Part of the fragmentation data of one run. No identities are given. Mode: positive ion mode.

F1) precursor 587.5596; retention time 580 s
585.481   755
558.006   999
489.410   766
209.077   644

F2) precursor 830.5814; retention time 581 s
828.695   13
828.554   50
827.696   13
806.561   10
805.551   19
804.550   29
769.472   16
185.076   42
184.072   999

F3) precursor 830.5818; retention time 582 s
828.692   14
828.551   56
827.687   20
805.558   15
804.548   34
769.475   11
185.076   44
184.072   999

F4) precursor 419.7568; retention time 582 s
417.368   206
417.288   206
359.171   259
358.173   264
349.180   162
333.198   201
283.259   157
221.058   413
213.018   173
205.021   176
197.010   204
184.987   179
184.072   999
181.079   168
181.024   226
163.013   352
150.030   198
125.000   311
86.097   358

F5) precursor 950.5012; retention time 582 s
906.483   89
905.470   152
904.475   225
807.568   115
806.566   159
805.551   305
804.545   684
804.468   70
784.578   155
783.572   449
782.569   725
781.559   57
780.550   68
745.480   80
478.331   58
401.242   54
306.976   59
305.978   148
191.125   53
184.071   999

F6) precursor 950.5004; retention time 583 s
906.485   58
905.465   105
904.470   175
856.566   52
810.585   71
806.565   100
805.546   340
804.550   562
784.579   62
783.571   348
782.568   999
780.548   84
747.490   107
745.481   96
723.535   91
622.523   57
526.333   62
478.327   52
329.163   53
305.980   129
184.072   830

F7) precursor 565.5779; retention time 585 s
563.357   58
562.408   40
478.320   40
328.327   47
327.335   171
321.141   40
311.310   98
310.311   999
309.322   105
309.166   49
300.312   48
299.305   162
284.284   45
283.282   107
282.278   795
281.294   141
221.110   61

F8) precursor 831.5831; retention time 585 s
831.571   22
829.556   11
828.549   22
805.555   10
804.546   12
769.488   10
185.076   46
184.072   999

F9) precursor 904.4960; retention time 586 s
902.484   19
901.404   17
886.460   25
838.685   20
832.615   17
804.546   39
803.551   27
802.544   67
759.459   29
745.473   36
662.208   19
619.452   23
618.251   25
605.301   17
603.244   32
602.260   48
599.502   31
518.324   21
485.137   19
478.349   22
441.237   20
307.983   44
306.980   120
305.979   999
303.986   53
289.982   49
288.976   18
277.182   17
266.176   17
257.953   23
204.903   24
184.072   70
133.085   20
104.108   68
86.097   19

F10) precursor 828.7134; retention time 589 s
826.668   68
825.665   33
825.542   17
824.657   33
824.596   26
811.659   15
810.686   112
805.547   40
804.550   53
772.495   21
771.489   56
769.468   27
766.546   17
745.487   20
648.624   37
647.505   17
631.644   18
618.608   18
478.335   20
397.143   20
367.720   16
367.168   18
264.267   20
205.102   16
184.072   999
116.084   17
86.097   32

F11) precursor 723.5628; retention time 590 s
723.555   914
687.431   41
685.433   131
667.480   36
666.471   75
665.463   91
664.475   161
639.421   43
587.538   47
585.549   55
541.476   72
540.472   124
489.300   41
460.274   38
390.269   56
364.284   61
363.290   104
339.284   47
338.270   68
337.272   407
309.169   40
281.096   42
185.076   69
184.071   999
180.108   37
133.091   39
107.084   47
89.061   47
81.073   42

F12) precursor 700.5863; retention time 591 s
684.575   11
683.565   46
682.565   51
522.501   11
521.510   67
520.508   171
504.510   19
503.506   24
502.497   47
491.505   12
490.496   26
445.338   12
283.283   33
282.278   99
266.276   19
265.271   161
264.267   912
256.263   19
253.270   17
252.267   65
236.236   13
185.074   49
184.072   999
124.998   25
104.105   17
86.096   43

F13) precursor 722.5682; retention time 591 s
720.580   47
685.461   93
685.428   78
666.472   48
665.456   95
664.465   227
585.522   70
562.524   45
542.488   64
541.492   52
540.475   188
489.434   45
447.287   73
363.295   122
337.271   212
237.108   46
223.135   44
185.079   77
184.072   999
161.129   90
147.100   49
146.981   66
139.084   59
133.083   78
123.044   75
86.097   172
69.037   57

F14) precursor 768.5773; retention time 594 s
768.584   30
629.542   41
628.534   131
627.533   357
342.308   20
341.305   107
203.177   22
185.074   63
184.072   999
124.999   14
123.117   11
86.096   11

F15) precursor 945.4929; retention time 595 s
943.463   52
904.471   55
806.555   113
805.548   444
804.552   999
783.587   84
782.563   454
746.470   89
745.465   130
622.468   61
621.498   95
305.989   61
184.073   356

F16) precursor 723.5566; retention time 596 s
723.549   97
708.533   45
685.428   129
666.474   102
665.471   75
664.470   98
586.515   40
542.485   46
541.469   58
540.460   67
528.522   39
392.292   61
390.277   45
364.254   63
363.288   155
361.265   94
356.198   62
339.293   42
337.272   315
306.276   55
263.253   43
262.250   146
184.072   999
146.983   90
133.084   52
121.103   39
119.085   50
89.060   39

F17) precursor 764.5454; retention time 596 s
764.553   20
761.566   16
706.479   17
705.474   28
629.540   15
628.536   226
628.441   16
627.535   761
624.507   24
623.498   41
395.323   17
387.296   12
361.274   27
342.306   45
341.305   164
341.258   12
337.172   12
333.857   12
310.307   23
269.229   13
204.177   24
203.178   23
195.093   13
193.138   12
185.076   72
184.072   999
175.151   13
161.129   16
146.984   18
133.100   13
131.080   14
119.086   23
103.072   13
97.100   15
91.055   12
73.028   15

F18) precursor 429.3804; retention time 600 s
290.222   68
241.029   55
205.120   195
203.104   122
191.103   91
187.110   69
178.095   120
177.090   220
176.082   55
175.108   135
173.096   74
167.068   74
166.094   88
165.089   999
163.108   125
151.076   94
149.100   116
145.099   61
137.094   87
137.061   91
135.079   151
111.041   53
106.078   79
95.085   72

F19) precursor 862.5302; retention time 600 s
860.589   63
859.666   89
859.588   91
858.593   123
814.510   46
806.562   140
805.552   559
804.548   999
794.557   74
746.484   127
745.473   438
628.532   51
622.483   69
621.487   115
599.511   84
305.981   58
217.140   53
184.073   362
146.985   54
131.104   47

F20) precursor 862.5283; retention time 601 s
860.645   76
859.589   70
859.394   58
858.603   114
807.559   44
806.554   184
805.551   508
804.550   999
799.509   78
747.484   76
746.472   116
745.487   267
677.527   50
622.482   78
621.486   180
600.500   42
599.498   42
343.711   43
184.072   344
86.096   81

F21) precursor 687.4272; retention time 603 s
685.581   28
685.437   265
684.634   33
684.381   26
625.263   29
451.391   27
251.118   31
235.135   32
209.073   34
185.074   92
184.072   999
179.063   34
124.997   33
89.059   26

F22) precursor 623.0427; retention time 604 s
558.014   357
541.010   101
540.004   999
478.982   70
477.985   263
475.990   117
455.983   146
415.968   93
414.958   54
413.976   139
393.969   123
351.959   69
331.954   109
329.957   58
280.263   60
269.936   55
262.252   218

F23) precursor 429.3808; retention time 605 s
303.232   48
233.153   45
219.135   100
205.122   185
203.105   46
193.084   34
191.106   135
189.128   46
189.090   34
187.114   34
179.105   80
179.068   47
178.095   63
177.088   242
176.081   36
175.109   62
175.073   49
167.070   212
166.093   126
165.089   999
165.055   59
163.110   149
163.074   36
159.114   48
151.075   103
149.095   178
149.061   38
139.074   43
137.096   59
137.059   86
135.081   45
119.086   64
111.115   45
109.101   35
91.054   33
81.069   32

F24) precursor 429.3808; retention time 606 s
275.202   34
233.152   53
219.135   80
206.125   54
205.120   168
204.113   33
203.105   57
201.128   36
191.105   204
187.109   37
179.105   34
179.070   30
177.128   37
177.090   201
175.111   71
173.131   45
173.096   37
167.070   204
166.093   108
165.090   999
165.054   30
163.110   210
161.094   40
159.114   31
151.074   135
149.095   183
139.075   74
137.095   125
137.058   64
135.081   80
122.072   35
121.100   33
109.101   46
107.085   63
95.085   67
81.070   62

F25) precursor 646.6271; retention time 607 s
644.527   123
643.592   57
643.479   92
628.595   73
345.160   55
343.209   61
305.131   73
284.293   59
283.118   60
280.265   189
264.265   213
263.254   89
262.251   999
251.121   57
250.249   59
89.059   84

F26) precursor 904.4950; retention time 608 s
887.470   52
802.515   74
743.470   60
624.500   61
602.249   101
471.217   61
307.976   71
306.980   248
305.977   999
184.074   161
133.081   53

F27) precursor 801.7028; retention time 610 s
799.734   15
799.544   38
798.549   63
757.509   18
756.485   35
755.489   49
748.473   15
747.484   70
746.482   261
745.475   614
657.524   15
623.496   80
622.487   276
621.484   846
619.463   18
601.502   36
600.503   54
599.505   165
584.373   21
526.303   15
489.237   29
478.329   24
441.236   23
418.307   15
366.185   16
313.274   29
264.268   21
185.076   70
184.072   999
146.982   211
137.059   17
133.087   40
123.041   18
86.097   169
81.072   18
71.073   22

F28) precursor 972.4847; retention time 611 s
857.602   48
832.579   51
831.554   59
830.554   155
809.605   44
808.566   103
806.560   117
805.549   474
804.548   999
746.478   64
745.473   235
623.482   43
321.168   41
184.073   127

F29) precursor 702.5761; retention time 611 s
500.341   22
483.265   24
429.086   37
221.112   23
185.072   81
184.072   999
125.003   40

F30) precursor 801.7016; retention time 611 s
799.549   54
798.536   71
797.696   18
757.491   27
756.507   49
755.492   69
748.483   15
747.500   57
746.478   247
745.476   703
658.527   19
657.517   16
624.492   18
624.288   16
623.493   56
622.489   167
621.484   764
601.518   30
600.502   38
599.502   95
490.243   17
488.310   17
487.223   17
418.302   18
325.158   16
307.290   15
267.113   20
186.079   15
185.075   28
184.072   999
146.981   326
124.998   17
86.096   99
72.078   16

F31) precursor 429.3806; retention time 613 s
427.301   31
303.229   30
289.212   30
247.168   59
219.138   61
205.122   122
203.104   28
201.130   52
191.105   202
187.112   55
179.104   32
178.089   29
177.130   30
177.089   255
176.085   30
175.110   98
167.066   41
166.093   105
165.090   999
163.111   165
161.098   39
153.089   33
151.077   45
149.095   230
137.096   134
137.058   35
135.116   54
135.080   60
133.100   36
119.085   31
109.100   33
107.084   76
93.069   42
91.053   29
85.099   50
83.087   31

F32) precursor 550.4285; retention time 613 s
275.181   206
241.200   214
237.162   269
235.147   252
223.149   206
212.154   269
211.146   313
209.130   472
207.115   239
207.098   209
199.150   458
195.109   198
193.099   192
193.080   211
185.131   505
176.147   192
175.149   274
174.133   244
173.132   999
171.118   203
169.097   456
168.093   252
161.127   332
159.114   266
156.095   464
146.104   203
145.100   722
143.084   406
133.102   329
131.085   637
121.099   203
119.085   856
109.100   307
107.085   735
93.070   713
91.055   274

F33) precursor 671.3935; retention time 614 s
669.558   835
650.634   653
355.072   634
329.167   672
323.141   749
300.293   624
271.132   653
255.115   567
235.126   710
197.072   864
195.106   576
193.084   634
184.072   999

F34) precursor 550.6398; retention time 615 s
547.327   439
346.166   411
323.154   425
261.148   659
249.156   475
223.093   446
211.144   460
199.144   652
185.127   652
173.130   857
171.115   666
159.116   574
144.092   588
133.100   999
121.099   602
105.067   425
95.086   439

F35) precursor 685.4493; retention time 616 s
683.529   60
681.523   50
627.543   42
312.156   45
237.107   60
190.901   51
184.072   999
124.998   113
123.040   48

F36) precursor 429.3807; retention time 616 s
427.299   91
303.233   48
289.217   40
233.150   61
219.138   61
217.159   24
217.121   37
206.122   35
205.120   177
201.124   84
192.108   34
191.107   176
187.148   52
186.105   43
177.087   178
175.112   35
173.094   37
167.091   27
167.070   68
166.093   85
165.090   999
163.109   136
159.080   28
151.072   25
149.093   120
139.074   52
137.095   61
135.116   31
135.079   32
123.079   31
121.100   28
109.099   40
107.084   24
95.084   41
93.069   30
71.085   43

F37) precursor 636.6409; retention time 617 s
635.132   111
634.426   69
633.456   99
633.139   82
618.617   96
515.262   54
349.160   57
311.144   97
293.141   74
283.281   89
282.277   207
281.106   55
277.101   61
265.274   159
264.268   999
257.026   64
253.270   53
252.263   74
250.250   195
249.122   69
198.996   57
121.098   70

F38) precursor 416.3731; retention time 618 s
373.233   47
205.121   55
191.106   121
178.093   51
169.084   47
164.083   75
163.073   49
152.078   254
151.074   999
150.067   254
122.073   61
107.053   55
80.948   38

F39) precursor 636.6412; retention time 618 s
618.619   66
465.244   54
335.182   56
283.293   44
282.275   129
279.117   44
268.266   45
266.287   50
265.269   152
264.268   999
253.110   48
252.263   50
251.248   45
250.250   197
137.058   41
83.087   44

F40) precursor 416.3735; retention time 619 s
413.326   77
373.309   59
192.108   92
191.105   79
177.089   59
173.094   59
152.082   196
151.111   57
151.074   999
150.069   149
148.074   105
135.077   85
123.078   87
120.081   75
111.045   93
86.099   54

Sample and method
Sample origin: Homo sapiens
Instrument: maXis
Run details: material: blood serum; clinical group: inflammatory bowel disease
Study: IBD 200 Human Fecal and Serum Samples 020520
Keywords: human, fecal, IBD
